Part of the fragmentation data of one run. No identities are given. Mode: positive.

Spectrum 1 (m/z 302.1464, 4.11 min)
79.0553 | 168; 86.0976 | 999; 91.0554 | 488; 105.0714 | 516; 107.0507 | 318
117.0715 | 263; 119.0872 | 809; 129.0714 | 203; 132.0827 | 159; 132.1038 | 133
133.1031 | 281; 143.0874 | 343; 143.1198 | 773; 147.0824 | 600; 159.0939 | 263
161.0983 | 942; 171.1146 | 235; 189.0938 | 507; 207.1047 | 504; 225.1151 | 419
285.1203 | 702; 302.1458 | 161

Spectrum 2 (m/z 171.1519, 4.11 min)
55.0552 | 294; 69.0709 | 116; 72.0454 | 999; 83.0503 | 47; 83.0867 | 320
86.0975 | 56; 89.0721 | 951; 89.9409 | 91; 93.0710 | 79; 98.9755 | 34
100.1138 | 48; 107.0869 | 69; 111.0458 | 38; 111.0818 | 220; 125.0979 | 136
130.9681 | 83; 131.0759 | 34; 148.9790 | 88; 160.1204 | 35; 171.1514 | 868

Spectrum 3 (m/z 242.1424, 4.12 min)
67.0553 | 109; 71.0501 | 103; 76.0403 | 690; 79.0553 | 344; 81.0710 | 872
91.0554 | 153; 93.0712 | 520; 95.0867 | 99; 97.1025 | 120; 105.0714 | 210
107.0870 | 999; 109.0663 | 567; 121.1029 | 544; 123.1185 | 467; 125.0978 | 304
131.0873 | 316; 139.1139 | 138; 149.0982 | 926; 167.1088 | 644; 196.1352 | 172
224.1302 | 180; 242.1420 | 412

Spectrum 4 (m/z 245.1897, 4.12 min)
55.0552 | 123; 61.9394 | 12; 69.0709 | 54; 72.0818 | 999; 80.0476 | 13
86.0975 | 913; 132.1037 | 23; 146.1195 | 468; 151.0838 | 14; 185.1681 | 27
191.1091 | 31; 245.1894 | 122

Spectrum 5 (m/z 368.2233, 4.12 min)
67.0604 | 10; 70.0661 | 26; 79.0556 | 11; 81.0711 | 14; 91.0554 | 17
96.0821 | 29; 124.0774 | 220; 126.8883 | 11; 136.0776 | 362; 138.0931 | 24
164.0728 | 943; 182.0837 | 999; 213.1277 | 15; 220.8766 | 11; 277.8221 | 10
305.1549 | 15; 323.1650 | 34

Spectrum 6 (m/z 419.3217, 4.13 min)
57.0709 | 485; 70.0661 | 739; 71.0865 | 999; 72.0817 | 87; 85.0497 | 23
85.1023 | 456; 86.0976 | 83; 120.0825 | 37; 127.1498 | 43; 129.1040 | 68
149.0254 | 788; 263.1425 | 358; 287.0923 | 31

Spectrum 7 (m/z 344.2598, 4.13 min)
55.0551 | 35; 69.0709 | 54; 70.0663 | 24; 72.0817 | 428; 86.0975 | 999
159.1191 | 21; 185.1674 | 441; 186.8419 | 20; 199.1826 | 30; 213.1625 | 260
227.1773 | 25; 279.1677 | 19

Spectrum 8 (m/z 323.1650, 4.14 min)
79.0554 | 14; 81.0584 | 18; 81.0710 | 20; 96.0820 | 58; 106.0666 | 11
122.0616 | 10; 124.0774 | 269; 136.0776 | 505; 138.0932 | 20; 164.0728 | 999
182.0837 | 934

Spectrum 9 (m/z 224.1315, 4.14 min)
53.0396 | 17; 58.0661 | 131; 60.0818 | 87; 76.0404 | 29; 77.0395 | 34
79.0553 | 223; 91.0555 | 216; 93.0712 | 719; 95.0505 | 52; 96.9386 | 19
103.0557 | 40; 107.0875 | 21; 113.9651 | 30; 119.0505 | 75; 121.0664 | 260
141.9605 | 20; 149.0981 | 19; 155.9769 | 48; 159.9721 | 24; 165.0570 | 367
200.9751 | 24; 224.1312 | 999

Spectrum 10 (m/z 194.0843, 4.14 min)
58.0662 | 28; 76.0404 | 499; 91.0555 | 999; 105.0351 | 21; 107.0507 | 12
120.0823 | 30; 135.0458 | 119; 148.0777 | 11

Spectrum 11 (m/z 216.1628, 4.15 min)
55.0553 | 149; 67.0552 | 33; 69.0710 | 33; 76.0402 | 159; 79.0553 | 32
81.0710 | 577; 82.0662 | 49; 83.0866 | 116; 95.0869 | 243; 99.0818 | 999
123.0819 | 41; 126.0932 | 95; 141.0928 | 74; 152.1450 | 37; 159.1032 | 44
180.1416 | 185; 198.1151 | 61; 198.1510 | 50; 199.0986 | 38; 216.1621 | 315

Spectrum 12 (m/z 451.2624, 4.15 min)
55.0552 | 88; 60.0454 | 59; 70.0660 | 12; 72.0818 | 999; 86.0974 | 61
87.0565 | 72; 114.0929 | 92; 120.0824 | 255; 129.1043 | 12; 143.1197 | 21
159.1150 | 452; 166.0887 | 103; 171.1151 | 13; 180.1046 | 24; 187.1103 | 315
201.1258 | 11; 241.1577 | 43; 265.1582 | 284; 286.1795 | 79

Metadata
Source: Mus musculus
Mass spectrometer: Q Exactive
Study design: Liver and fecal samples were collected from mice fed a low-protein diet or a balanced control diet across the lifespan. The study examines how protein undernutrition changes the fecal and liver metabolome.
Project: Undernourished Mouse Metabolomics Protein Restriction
